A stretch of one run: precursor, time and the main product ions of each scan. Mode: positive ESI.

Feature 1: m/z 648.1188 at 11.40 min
strong (>30%): 648.1192
weak (<5%): 614.4177 645.5350 614.7517 117.0949 123.0445 351.2353 645.5985 646.5159 175.1361

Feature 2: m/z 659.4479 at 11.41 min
strong (>30%): 659.4471
medium (5-30%): 657.4539
weak (<5%): 311.3083 656.4661 357.2797 656.5765 657.5767 657.1213 656.9660 359.3008

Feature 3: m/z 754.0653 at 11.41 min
strong (>30%): 173.1566 751.4960 752.5117 751.5797 115.1142 231.1994
medium (5-30%): 117.0914 750.5120 174.1593 485.3582

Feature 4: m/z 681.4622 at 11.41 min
strong (>30%): 681.4619
medium (5-30%): 679.4572 679.5311 678.4807
weak (<5%): 678.9691 678.1558 677.5081 117.0569 219.1050

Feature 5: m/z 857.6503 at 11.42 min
strong (>30%): 857.6503

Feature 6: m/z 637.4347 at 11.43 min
strong (>30%): 637.4326
medium (5-30%): 635.4994 175.1359
weak (<5%): 311.3041 283.2686 635.4137 499.3887 227.2033 634.4406 233.1799

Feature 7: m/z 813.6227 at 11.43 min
strong (>30%): 813.6233
weak (<5%): 811.5706 812.0673 811.3300 811.0543 227.2025 810.5843 255.2401

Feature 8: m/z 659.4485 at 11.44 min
strong (>30%): 659.4472
medium (5-30%): 657.4636
weak (<5%): 657.4163 606.5598 311.2914 337.1716 209.0762 656.4569 657.7838 379.2221

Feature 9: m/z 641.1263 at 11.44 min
strong (>30%): 637.9359 638.4349 637.4336
medium (5-30%): 639.4299 637.5151 175.1378 639.5274 638.5093 638.9427 117.0952

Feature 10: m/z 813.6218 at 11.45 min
strong (>30%): 813.6219
weak (<5%): 813.0679 812.5663

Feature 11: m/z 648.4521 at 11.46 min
strong (>30%): 648.4523
weak (<5%): 117.0944 645.4680

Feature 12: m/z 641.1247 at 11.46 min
strong (>30%): 637.9323 638.4361 637.4331
medium (5-30%): 117.0928 639.4299 638.5182 638.9398 233.1781 175.1360 637.5215

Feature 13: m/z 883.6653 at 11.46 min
strong (>30%): 883.6647
medium (5-30%): 880.6236 881.1284 881.6310
weak (<5%): 813.6217 882.1376 880.1183 814.6256 879.6162 227.2040

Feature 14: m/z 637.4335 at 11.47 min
strong (>30%): 637.4345
medium (5-30%): 175.1375 117.0927 634.4385 499.3864 635.4288 487.3304 635.5123 233.1786 311.3040

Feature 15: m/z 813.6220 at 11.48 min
strong (>30%): 813.6213

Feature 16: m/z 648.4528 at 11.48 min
strong (>30%): 648.4519
weak (<5%): 117.0928 646.7678

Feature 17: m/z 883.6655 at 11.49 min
strong (>30%): 883.6646 881.1280 880.6245
medium (5-30%): 881.6285 882.1281
weak (<5%): 880.1219 813.6176 814.6201

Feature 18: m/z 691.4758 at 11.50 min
strong (>30%): 689.4757 691.4728
medium (5-30%): 667.4593
weak (<5%): 688.4786 86.0639 648.4553 648.7857 688.9862

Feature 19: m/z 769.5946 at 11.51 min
strong (>30%): 769.5945

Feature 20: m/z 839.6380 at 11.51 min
strong (>30%): 839.6377
medium (5-30%): 836.0924 836.5947 835.5920 837.0966
weak (<5%): 837.6000 756.5373 838.0607 757.0484 769.5900

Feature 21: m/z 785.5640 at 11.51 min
strong (>30%): 785.5631
weak (<5%): 756.5404 757.0386 783.5397 757.5450 782.5316 173.1564 784.0275 783.1868 197.0859

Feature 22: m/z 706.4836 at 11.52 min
strong (>30%): 706.4852
medium (5-30%): 703.5174 704.5130 648.1214
weak (<5%): 648.7897 648.4576 686.8078 123.0419 649.1234 117.0560

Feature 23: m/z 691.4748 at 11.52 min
strong (>30%): 691.4729 689.4744
medium (5-30%): 689.5396 667.8032 667.4651
weak (<5%): 648.7848 668.1354 86.0619 688.4816 131.0723

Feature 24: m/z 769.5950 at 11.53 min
strong (>30%): 769.5947

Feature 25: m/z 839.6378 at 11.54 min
strong (>30%): 839.6382
medium (5-30%): 836.0938 836.5933
weak (<5%): 837.0984 835.5909 769.5936 837.5966 227.2056 837.5339 756.5435

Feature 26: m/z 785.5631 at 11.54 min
strong (>30%): 785.5633
weak (<5%): 782.5419 783.5526 115.1137 783.0443

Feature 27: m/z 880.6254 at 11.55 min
strong (>30%): 880.6267
weak (<5%): 813.6186 309.2836 878.5921 877.5720 878.1074 131.1098 879.0880 227.2071 73.0643

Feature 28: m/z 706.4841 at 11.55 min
strong (>30%): 706.4845
medium (5-30%): 703.5129 704.5195 648.4551 648.7923
weak (<5%): 648.1201 649.1296 649.4526 687.1472 479.3383

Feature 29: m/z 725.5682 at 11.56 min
strong (>30%): 725.5678
weak (<5%): 723.5151 724.0076 723.7623

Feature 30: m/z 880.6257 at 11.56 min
strong (>30%): 880.6260
weak (<5%): 309.2808 131.1103 877.6021 813.6269 227.2054 878.6135 878.1343 73.0672 879.1234

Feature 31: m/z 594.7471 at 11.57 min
strong (>30%): 594.7477
weak (<5%): 591.4599 209.0844 123.0441 591.3948 310.3185 283.1172 592.4061 479.3376 137.0592

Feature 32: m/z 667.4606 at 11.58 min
strong (>30%): 667.4627
medium (5-30%): 648.4526 633.7660 648.1193 664.4479 665.4634 633.4296 648.7865 634.0972
weak (<5%): 649.1298

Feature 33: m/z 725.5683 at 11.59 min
strong (>30%): 725.5681

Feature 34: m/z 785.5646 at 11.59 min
strong (>30%): 785.5637
weak (<5%): 173.1575

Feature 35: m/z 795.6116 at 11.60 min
strong (>30%): 795.6110
weak (<5%): 792.5544 793.0586 793.5640 794.0615

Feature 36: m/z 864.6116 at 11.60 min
strong (>30%): 864.6127
weak (<5%): 785.5643 786.0634 157.1251 861.5779 786.5744 862.5472 177.1228 863.1000 131.1102

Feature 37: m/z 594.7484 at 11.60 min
strong (>30%): 594.7460
weak (<5%): 479.3364 591.4301 591.3795 592.3811 123.0465 237.1115 209.0818

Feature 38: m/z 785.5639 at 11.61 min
strong (>30%): 785.5637
weak (<5%): 173.1580

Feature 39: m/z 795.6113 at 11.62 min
strong (>30%): 795.6111
weak (<5%): 793.0507 793.5576 792.5509 794.0540

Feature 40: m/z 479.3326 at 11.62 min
strong (>30%): 479.3340
medium (5-30%): 311.1448 124.9398
weak (<5%): 312.1469 98.9867 193.0892 123.0431 237.1139 329.1502 391.2174

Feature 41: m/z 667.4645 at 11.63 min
strong (>30%): 667.4648
medium (5-30%): 665.4678 664.4442 648.4502
weak (<5%): 648.1161 648.7834 311.3019 665.9620 633.4338 649.1163

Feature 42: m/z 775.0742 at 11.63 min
strong (>30%): 771.6033 173.1569 115.1137 772.6066
medium (5-30%): 231.1986 369.2704 117.0930 773.5168 479.3344 543.4042

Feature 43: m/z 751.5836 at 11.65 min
strong (>30%): 751.5847
weak (<5%): 749.5107 749.8591 748.5232 749.1840

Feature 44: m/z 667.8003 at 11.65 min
strong (>30%): 667.7991
weak (<5%): 648.1172 665.4647 665.9647 479.3304 648.4540 666.1232 648.7763 633.7567 117.0942

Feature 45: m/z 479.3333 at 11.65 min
strong (>30%): 479.3313
medium (5-30%): 311.1429 124.9395
weak (<5%): 142.9515 312.1490 98.9848 329.1527 477.2839 123.0467 405.2329

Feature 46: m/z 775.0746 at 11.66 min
strong (>30%): 173.1570 115.1141
medium (5-30%): 771.5991 231.1992 772.6002 369.2691 485.3525 311.2229 117.0928 81.0326

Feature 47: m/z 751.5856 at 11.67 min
strong (>30%): 751.5850
weak (<5%): 749.5214 748.5356 749.1904 479.3292 749.8552 749.4305 750.0005 739.5042 197.0823

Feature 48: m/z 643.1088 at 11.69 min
strong (>30%): 643.1077
medium (5-30%): 479.3360 641.5429 640.5335 639.5309
weak (<5%): 640.4459 641.4398 608.4300 209.0798 117.0949

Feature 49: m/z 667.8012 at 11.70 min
strong (>30%): 667.8015
weak (<5%): 479.3325 665.9680 664.4535 665.4666 666.1180 117.0927 648.1195 665.5511 311.3037

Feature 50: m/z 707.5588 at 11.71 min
strong (>30%): 707.5583
weak (<5%): 479.3316 705.5255 704.5169 480.3418 705.4686 705.8223 667.4700 687.1475 706.0318

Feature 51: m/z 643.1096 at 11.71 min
strong (>30%): 643.1092
medium (5-30%): 479.3359 639.5223 640.5342 641.5458
weak (<5%): 311.1462 641.3622 124.9419 640.4352 101.0632

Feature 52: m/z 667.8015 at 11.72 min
strong (>30%): 667.8015
weak (<5%): 665.5456 666.1254 479.3326 665.4554 664.4529 175.1345 311.2973 117.0939

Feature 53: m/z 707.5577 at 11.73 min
strong (>30%): 707.5580
weak (<5%): 479.3337 704.5189 705.5363 687.1473 705.8199 686.8254 123.0451 639.5086 668.1338

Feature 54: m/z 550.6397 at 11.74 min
strong (>30%): 550.6411
medium (5-30%): 479.3336 480.3403
weak (<5%): 311.1416 298.3549 479.2882 547.3863 481.3416 137.0600 548.4008

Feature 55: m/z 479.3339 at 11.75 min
strong (>30%): 479.3327
medium (5-30%): 311.1425 124.9394
weak (<5%): 98.9860 312.1467 142.9500 329.1571 235.1312 477.3013 163.0786

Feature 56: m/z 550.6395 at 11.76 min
strong (>30%): 550.6400
medium (5-30%): 479.3318 480.3355
weak (<5%): 298.3552 547.3676 124.9393 481.3395 548.6246 311.1402 299.3586

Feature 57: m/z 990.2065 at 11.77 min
strong (>30%): 990.2076
weak (<5%): 953.1731 910.1523 961.1860 987.6298 987.6938 986.6484

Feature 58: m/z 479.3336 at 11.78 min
strong (>30%): 479.3329
medium (5-30%): 124.9398 311.1418
weak (<5%): 98.9865 312.1468 142.9509 329.1501 477.3286 192.0751 163.0755

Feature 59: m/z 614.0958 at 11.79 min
strong (>30%): 614.0955 479.3325
medium (5-30%): 480.3344
weak (<5%): 217.1089 611.3738 311.1481 197.0843 123.0459 283.2631 611.3060

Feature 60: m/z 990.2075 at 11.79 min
strong (>30%): 990.2079
medium (5-30%): 988.6907
weak (<5%): 910.6567 987.6484 909.6616 952.6647 910.1573 988.1744

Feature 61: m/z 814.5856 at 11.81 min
strong (>30%): 814.5862
medium (5-30%): 811.6059 812.6093
weak (<5%): 479.3342 667.4659 667.7969 785.5596 173.1548 813.0612 669.4653

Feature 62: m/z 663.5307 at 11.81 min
strong (>30%): 663.5310
medium (5-30%): 661.4562 117.0939
weak (<5%): 660.4828 175.1375 479.3326 661.7862 313.2046 233.1779 661.9771

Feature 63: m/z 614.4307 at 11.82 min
strong (>30%): 614.4297 479.3340
medium (5-30%): 480.3360
weak (<5%): 131.1084 217.1054 611.4407 283.2737 335.1878 221.1173 227.2041

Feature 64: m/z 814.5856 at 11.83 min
strong (>30%): 814.5858
weak (<5%): 811.6071 812.6130 479.3326 173.1576 813.0669 667.4629 115.1142 812.0636

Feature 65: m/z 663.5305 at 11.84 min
strong (>30%): 663.5318
medium (5-30%): 175.1359 660.4741 479.3308 661.4781 117.0930
weak (<5%): 233.1810 389.2554 480.3389 661.7816

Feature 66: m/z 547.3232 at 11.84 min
strong (>30%): 479.3342
medium (5-30%): 480.3383 545.4120 311.1419
weak (<5%): 298.3571 481.3453 312.1444

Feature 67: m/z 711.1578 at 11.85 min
strong (>30%): 711.1565
medium (5-30%): 687.1463 707.5533 708.5605 479.3359 686.8167 709.5601 708.4821 707.4893 691.8047

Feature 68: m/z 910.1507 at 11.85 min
strong (>30%): 910.1508
weak (<5%): 908.6162 479.3370 907.6504

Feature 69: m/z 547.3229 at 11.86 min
strong (>30%): 479.3337
medium (5-30%): 480.3368 545.4075 311.1425 481.3400
weak (<5%): 298.3552 124.9394

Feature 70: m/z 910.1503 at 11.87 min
strong (>30%): 910.1510
weak (<5%): 479.3392 908.6420 815.0837 908.5692

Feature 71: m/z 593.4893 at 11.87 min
strong (>30%): 593.4872
medium (5-30%): 479.3294
weak (<5%): 591.3939 590.4104 123.0417 591.2912 590.0776 235.1308 307.1608

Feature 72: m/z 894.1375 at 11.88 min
strong (>30%): 894.1364
medium (5-30%): 814.5849 815.0924
weak (<5%): 815.5910 891.6138 892.6296 479.3269 816.0956 249.1155 891.1088

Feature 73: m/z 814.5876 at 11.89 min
strong (>30%): 814.5868
weak (<5%): 811.6054 812.6079 479.3376 173.1571

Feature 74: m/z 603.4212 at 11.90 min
strong (>30%): 603.4197
medium (5-30%): 479.3343
weak (<5%): 480.3329 601.4703 590.4261 327.2324 237.1176 311.1456 590.0972 137.0601

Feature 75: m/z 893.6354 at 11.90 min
strong (>30%): 893.6366
weak (<5%): 814.5957 815.0848 891.6066 157.1267 815.5876 131.1068 816.0790 876.6277 890.5931

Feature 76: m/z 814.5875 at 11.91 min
strong (>30%): 814.5873
weak (<5%): 173.1579 811.6060 479.3344 812.5644

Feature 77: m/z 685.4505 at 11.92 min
strong (>30%): 685.4498
medium (5-30%): 479.3363
weak (<5%): 667.4657 667.8031 682.4827 480.3360 683.4510 668.1348 652.7790 683.5525

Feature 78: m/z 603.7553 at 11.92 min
strong (>30%): 603.7549
medium (5-30%): 479.3350
weak (<5%): 480.3398 601.4672 601.4186 601.5490 589.7404 497.3442 419.1760 210.0898

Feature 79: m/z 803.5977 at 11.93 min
strong (>30%): 173.1572 115.1136
medium (5-30%): 231.1997 429.2943 117.0941 371.2481 479.3293 543.4035 742.5482 174.1604

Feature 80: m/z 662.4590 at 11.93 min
strong (>30%): 662.4560 495.2769 551.3401
medium (5-30%): 607.4043 659.4841 496.2806 439.2140 552.3452 608.4081 479.3352

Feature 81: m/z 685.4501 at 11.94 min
strong (>30%): 685.4504
weak (<5%): 479.3328 667.4681 667.8115 683.4621

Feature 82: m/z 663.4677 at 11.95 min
strong (>30%): 495.2760 551.3392 607.4025 663.4590 439.2126 496.2819
medium (5-30%): 552.3436 608.4016 479.3340 440.2153

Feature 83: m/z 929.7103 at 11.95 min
strong (>30%): 929.7098
medium (5-30%): 894.1442 893.6356
weak (<5%): 894.6407 814.5804 479.3324

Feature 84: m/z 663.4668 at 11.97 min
strong (>30%): 495.2764 551.3397 439.2125 496.2819
medium (5-30%): 607.4033 552.3457 440.2165 608.4070 383.1491 479.3323

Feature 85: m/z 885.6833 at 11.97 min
strong (>30%): 885.6824
weak (<5%): 814.5830 716.5399 815.0939 157.1263 479.3334 815.5902 882.6128 882.1170 883.5884

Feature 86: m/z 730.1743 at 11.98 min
strong (>30%): 686.4537 685.4495 730.1741
medium (5-30%): 687.4572
weak (<5%): 688.4569 479.3339

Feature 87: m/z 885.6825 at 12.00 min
strong (>30%): 885.6819
weak (<5%): 157.1257 814.5900 479.3351 815.0907 882.5976 815.5913 686.8021 883.1122 720.5843

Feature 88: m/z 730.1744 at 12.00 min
strong (>30%): 686.4529 685.4489 730.1736
medium (5-30%): 687.4579
weak (<5%): 688.4631 479.3333 726.5042

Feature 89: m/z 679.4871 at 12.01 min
strong (>30%): 479.3308 676.4774 551.3408 495.2770 663.4708 607.4041 677.4882 117.0917 677.1302
medium (5-30%): 233.1814

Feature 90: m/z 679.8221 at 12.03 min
strong (>30%): 479.3364 677.4750 676.7972 677.1287 495.2740
medium (5-30%): 175.1378 115.0781 676.4813 117.0948 551.3375

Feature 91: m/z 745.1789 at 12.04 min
strong (>30%): 745.1815 742.5521 743.5586
medium (5-30%): 686.8157 460.2880 687.1453 741.5762 742.0281 687.4938 461.2975

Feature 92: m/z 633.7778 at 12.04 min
strong (>30%): 633.7780 479.3348
medium (5-30%): 631.4526 630.4409 480.3337
weak (<5%): 573.4962 283.2648 629.9474 631.2949 631.5463

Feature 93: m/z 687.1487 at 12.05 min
strong (>30%): 687.1490 685.4489

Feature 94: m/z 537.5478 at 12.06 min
strong (>30%): 282.2854
medium (5-30%): 283.2882 479.3342 299.3122 281.3025
weak (<5%): 300.3136 480.3391 537.5461

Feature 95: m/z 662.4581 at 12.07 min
strong (>30%): 662.4586
medium (5-30%): 659.4801 479.3380 495.2758 551.3385 660.4885 439.2201
weak (<5%): 496.2859 115.0777 123.0414

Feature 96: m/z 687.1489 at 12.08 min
strong (>30%): 687.1488
medium (5-30%): 685.4496
weak (<5%): 479.3355 117.0933 480.3350 175.1376

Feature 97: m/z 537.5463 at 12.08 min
strong (>30%): 282.2856
medium (5-30%): 299.3109 479.3344 283.2881 281.3027 480.3342
weak (<5%): 300.3175 537.5481

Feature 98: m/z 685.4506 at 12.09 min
strong (>30%): 685.4517 479.3344
medium (5-30%): 681.9780 682.4849 480.3347 682.1454 683.4640 682.9814 682.5866
weak (<5%): 283.2667

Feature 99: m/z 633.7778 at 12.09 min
strong (>30%): 633.7786
medium (5-30%): 479.3402 631.4522
weak (<5%): 480.3291 630.4369 573.4978 158.9653 311.1444 197.0791 576.5576

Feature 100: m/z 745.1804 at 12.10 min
strong (>30%): 745.1801
medium (5-30%): 742.5521 743.5513 687.1477 686.8110 687.4883 460.2932 479.3340
weak (<5%): 687.8164 725.5114

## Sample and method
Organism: Homo sapiens
Instrument: maXis
Study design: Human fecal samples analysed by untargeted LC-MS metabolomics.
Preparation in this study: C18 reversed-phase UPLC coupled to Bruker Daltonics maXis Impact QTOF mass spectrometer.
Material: feces
Method: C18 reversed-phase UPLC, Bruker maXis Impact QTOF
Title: ONR - Human- QTOF
Keywords: human, fecal
